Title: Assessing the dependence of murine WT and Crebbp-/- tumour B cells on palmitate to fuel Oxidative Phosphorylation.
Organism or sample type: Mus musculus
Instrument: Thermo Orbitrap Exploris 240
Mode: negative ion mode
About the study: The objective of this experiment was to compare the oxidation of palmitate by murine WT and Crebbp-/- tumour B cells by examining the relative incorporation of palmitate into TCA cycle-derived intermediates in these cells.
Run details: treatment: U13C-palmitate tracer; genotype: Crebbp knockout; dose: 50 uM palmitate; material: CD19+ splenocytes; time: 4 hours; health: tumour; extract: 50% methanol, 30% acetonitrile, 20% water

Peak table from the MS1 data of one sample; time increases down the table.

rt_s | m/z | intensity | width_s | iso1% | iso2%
1088 | 116.929 | 6.6e5 | 3 | - | -
1088 | 90.971 | 5.3e5 | 4 | - | -
1088 | 81.046 | 2.9e5 | 16 | - | -
1088 | 195.906 | 1.3e5 | 4 | - | -
1089 | 166.057 | 3.9e4 | 7 | - | -
1090 | 162.960 | 6.7e4 | 6 | - | -
1091 | 73.030 | 3.8e5 | 16 | - | -
1092 | 163.062 | 7.7e5 | 7 | - | -
1093 | 94.993 | 3.8e5 | 16 | - | -
1095 | 90.971 | 5.5e5 | 8 | - | -
1095 | 169.098 | 4.4e5 | 7 | - | -
1095 | 162.960 | 6.7e4 | 4 | - | -
1096 | 194.906 | 6.2e5 | 4 | - | -
1096 | 195.906 | 1.0e5 | 5 | - | -
1096 | 117.929 | 6.7e4 | 4 | - | -
1096 | 165.058 | 6.5e4 | 14 | - | -
1098 | 94.993 | 3.9e5 | 22 | - | -
1098 | 191.020 | 7.9e4 | 180 | - | -
1100 | 580.258 | 1.4e5 | 208 | 25 | -
1104 | 130.061 | 4.1e4 | 193 | - | -
1108 | 188.954 | 6.1e4 | 176 | - | -
1109 | 73.030 | 3.9e5 | 22 | - | -
1109 | 165.058 | 6.4e4 | 9 | - | -
1113 | 168.961 | 5.7e4 | 167 | - | -
1116 | 90.971 | 5.6e5 | 30 | - | -
1117 | 163.062 | 7.5e5 | 19 | - | -
1118 | 169.098 | 5.2e5 | 23 | - | -
1118 | 91.022 | 5.1e5 | 23 | - | -
1118 | 165.058 | 6.7e4 | 24 | - | -
1120 | 73.030 | 3.7e5 | 8 | - | -
1120 | 94.993 | 3.6e5 | 5 | - | -
1122 | 91.022 | 4.6e5 | 4 | - | -
1125 | 80.965 | 6.6e5 | 30 | - | -
1126 | 94.993 | 3.8e5 | 9 | - | -
1129 | 169.098 | 5.5e5 | 6 | - | -
1129 | 194.906 | 5.1e5 | 4 | - | -
1129 | 195.906 | 6.9e4 | 4 | - | -
1130 | 96.970 | 3.2e5 | 47 | - | -
1130 | 162.960 | 5.8e4 | 4 | - | -
1131 | 164.939 | 6.5e4 | 148 | - | -
1133 | 162.960 | 5.2e4 | 5 | - | -
1133 | 114.952 | 3.9e4 | 120 | - | -
1135 | 169.098 | 5.8e5 | 7 | - | -
1139 | 163.062 | 7.4e5 | 14 | - | -
1139 | 165.058 | 5.1e4 | 7 | - | -
1140 | 74.994 | 1.3e5 | 209 | - | -
1142 | 91.022 | 4.8e5 | 21 | - | -
1142 | 172.958 | 4.1e5 | 8 | - | -
1142 | 156.943 | 2.1e5 | 203 | - | -
1142 | 240.022 | 8.1e4 | 141 | - | -
1142 | 256.890 | 6.8e4 | 164 | - | -
1144 | 130.061 | 4.6e4 | 51 | - | -
1146 | 116.929 | 3.0e5 | 9 | - | -
1147 | 268.071 | 7.4e4 | 162 | - | -
1148 | 264.037 | 4.4e4 | 124 | - | -
1149 | 81.046 | 5.4e5 | 10 | - | -
1149 | 154.041 | 3.9e5 | 10 | 4 | -
1149 | 411.958 | 4.4e4 | 21 | - | -
1150 | 195.906 | 1.5e5 | 7 | - | -
1150 | 305.994 | 1.1e5 | 138 | - | -
1150 | 117.929 | 8.4e4 | 5 | - | -
1150 | 114.934 | 4.3e4 | 4 | - | -
1150 | 192.911 | 3.8e4 | 23 | - | -
1151 | 473.283 | 1.2e5 | 21 | 29 | -
1152 | 140.025 | 5.9e5 | 21 | 9 | -
1152 | 165.021 | 2.4e5 | 17 | 11 | -
1152 | 162.960 | 1.4e5 | 13 | - | -
1152 | 292.192 | 7.9e4 | 17 | - | -
1152 | 155.044 | 7.7e4 | 17 | - | -
1152 | 266.038 | 6.4e4 | 132 | - | -
1153 | 226.181 | 5.7e4 | 14 | - | -
1153 | 371.966 | 5.6e4 | 31 | - | -
1154 | 73.030 | 4.3e5 | 29 | - | -
1154 | 228.932 | 1.3e5 | 35 | - | -
1154 | 533.388 | 6.2e4 | 9 | 36 | -
1154 | 190.016 | 5.8e4 | 22 | - | -
1154 | 90.010 | 4.3e4 | 18 | - | -
1154 | 244.906 | 3.7e4 | 26 | - | -
1155 | 149.108 | 6.7e5 | 10 | - | -
1155 | 200.119 | 6.4e5 | 11 | - | -
1155 | 170.997 | 6.1e5 | 26 | 4 | 6
1155 | 235.121 | 3.0e5 | 18 | 14 | -
1155 | 221.155 | 2.3e5 | 18 | 20 | -
1155 | 189.132 | 2.3e5 | 18 | 12 | -
1155 | 312.011 | 1.9e5 | 36 | - | -
1155 | 361.260 | 1.3e5 | 15 | 19 | -
1155 | 111.000 | 4.6e4 | 16 | - | -
1156 | 406.902 | 8.7e4 | 81 | - | -
1156 | 165.058 | 8.6e4 | 15 | - | -
1157 | 205.160 | 4.1e5 | 20 | 17 | -
1157 | 272.019 | 1.4e5 | 46 | - | -
1157 | 162.960 | 1.4e5 | 24 | - | -
1157 | 328.925 | 1.2e5 | 187 | 27 | -
1157 | 377.983 | 8.8e4 | 34 | - | -
1157 | 308.057 | 6.1e4 | 32 | - | -
1157 | 336.327 | 5.7e4 | 15 | - | -
1157 | 141.021 | 4.1e4 | 15 | - | -
1157 | 355.187 | 3.8e4 | 19 | - | -
1157 | 160.077 | 3.8e4 | 13 | - | -
1157 | 527.133 | 3.7e4 | 48 | - | -
1158 | 444.199 | 1.0e5 | 43 | - | -
1158 | 188.939 | 9.1e4 | 37 | - | -
1158 | 421.227 | 6.7e4 | 45 | - | -
1158 | 286.014 | 3.9e4 | 25 | - | -
1159 | 154.947 | 1.9e5 | 29 | - | -
1159 | 314.886 | 5.3e4 | 27 | - | -
1160 | 232.925 | 1.3e5 | 29 | - | -
1160 | 174.955 | 7.1e4 | 25 | - | -
1160 | 395.090 | 4.3e4 | 30 | - | -
1160 | 118.918 | 4.0e4 | 44 | - | -
1161 | 290.029 | 1.3e5 | 49 | - | -
1161 | 173.957 | 1.1e5 | 27 | 21 | -
1161 | 194.940 | 5.3e4 | 28 | - | -
1162 | 183.082 | 3.7e4 | 12 | - | -
1163 | 165.058 | 8.6e4 | 8 | - | -
1163 | 204.913 | 4.6e4 | 38 | - | -
1164 | 235.954 | 5.9e4 | 36 | - | -
1165 | 106.041 | 2.6e5 | 9 | - | -
1165 | 167.054 | 3.7e4 | 9 | - | -
1167 | 157.123 | 5.0e5 | 17 | - | -
1172 | 358.880 | 4.4e4 | 103 | - | -
1174 | 73.030 | 4.6e5 | 20 | - | -
1175 | 165.058 | 8.4e4 | 5 | - | -
1175 | 320.896 | 6.1e4 | 76 | - | -
1184 | 186.104 | 7.3e5 | 7 | - | -
1186 | 149.108 | 6.0e5 | 12 | - | -
1186 | 180.034 | 3.8e4 | 35 | - | -
1186 | 165.058 | 1.0e5 | 12 | - | -
1186 | 107.036 | 6.0e4 | 7 | - | -
1187 | 106.041 | 4.2e5 | 4 | - | -
1187 | 83.025 | 1.5e5 | 5 | - | -
1187 | 91.030 | 6.5e4 | 8 | - | -
1187 | 123.056 | 4.3e4 | 89 | - | -
1188 | 280.903 | 4.9e4 | 134 | - | -
1190 | 176.010 | 1.2e5 | 65 | - | -
1190 | 166.051 | 3.8e4 | 58 | - | -
1194 | 149.108 | 7.0e5 | 9 | - | -
1195 | 126.905 | 8.2e4 | 49 | - | -
1196 | 73.030 | 4.8e5 | 26 | - | -
1198 | 277.931 | 4.1e4 | 99 | - | -
1200 | 107.036 | 5.0e4 | 13 | - | -
1201 | 272.883 | 6.8e4 | 92 | - | -
1207 | 165.058 | 1.2e5 | 31 | - | -
1211 | 336.898 | 1.2e5 | 115 | - | -
1214 | 276.932 | 2.0e5 | 153 | - | -
1220 | 73.030 | 5.2e5 | 50 | - | -
1220 | 297.917 | 3.8e4 | 104 | - | -
1221 | 74.025 | 1.1e5 | 33 | - | -
1222 | 106.041 | 3.1e5 | 9 | - | -
1222 | 258.921 | 1.7e5 | 149 | - | -
1222 | 165.058 | 9.9e4 | 5 | 20 | -
1223 | 124.040 | 7.0e4 | 9 | - | -
1227 | 106.041 | 2.8e5 | 8 | - | -
1229 | 275.935 | 6.0e4 | 109 | - | -
1229 | 380.905 | 4.2e4 | 93 | - | -
1230 | 200.119 | 6.6e5 | 44 | - | -
1230 | 242.961 | 4.9e4 | 82 | - | -
1235 | 166.058 | 4.6e4 | 41 | - | -
1238 | 74.025 | 1.0e5 | 18 | - | -
1239 | 164.984 | 4.2e4 | 96 | - | -
1239 | 302.928 | 3.9e4 | 91 | - | -
1240 | 106.041 | 6.0e5 | 4 | - | -
1240 | 83.025 | 1.7e5 | 5 | - | -
1240 | 107.036 | 1.1e5 | 8 | - | -
1240 | 91.030 | 8.7e4 | 4 | - | -
1240 | 82.041 | 7.1e4 | 5 | - | -
1240 | 120.057 | 5.4e4 | 9 | - | -
1240 | 110.036 | 5.3e4 | 17 | - | -
1240 | 136.052 | 4.6e4 | 18 | - | -
1240 | 440.872 | 3.8e4 | 91 | - | -
1245 | 469.012 | 3.8e4 | 121 | - | -
1247 | 200.119 | 6.5e5 | 32 | - | -
1252 | 165.058 | 1.1e5 | 35 | - | -
1255 | 74.025 | 1.0e5 | 14 | - | -
1262 | 169.098 | 6.6e5 | 99 | - | -
1268 | 165.058 | 1.1e5 | 7 | - | -
1274 | 149.108 | 7.6e5 | 8 | - | -
1276 | 74.025 | 9.5e4 | 14 | - | -
1276 | 313.286 | 6.6e4 | 25 | - | -
1276 | 166.050 | 4.6e4 | 26 | - | -
1282 | 149.108 | 7.7e5 | 14 | - | -
1282 | 165.058 | 1.0e5 | 24 | - | -
1283 | 74.025 | 8.9e4 | 8 | - | -
1286 | 106.041 | 2.0e5 | 4 | - | -
1286 | 107.036 | 4.3e4 | 15 | - | -
1291 | 149.108 | 7.1e5 | 4 | - | -
1295 | 149.108 | 7.4e5 | 12 | - | -
1296 | 169.098 | 7.1e5 | 27 | - | -
1298 | 166.050 | 4.5e4 | 50 | - | -
1300 | 79.957 | 7.7e4 | 217 | - | -
1309 | 106.041 | 1.6e5 | 7 | - | -
1313 | 74.025 | 1.0e5 | 13 | - | -
1314 | 169.098 | 7.1e5 | 11 | - | -
1317 | 106.041 | 2.2e5 | 9 | - | -
1317 | 107.036 | 4.6e4 | 6 | - | -
1318 | 165.058 | 1.1e5 | 30 | - | -
1319 | 74.025 | 9.6e4 | 5 | - | -
1322 | 149.108 | 6.7e5 | 8 | - | -
1325 | 74.025 | 1.0e5 | 5 | - | -
1327 | 73.030 | 5.1e5 | 33 | - | -
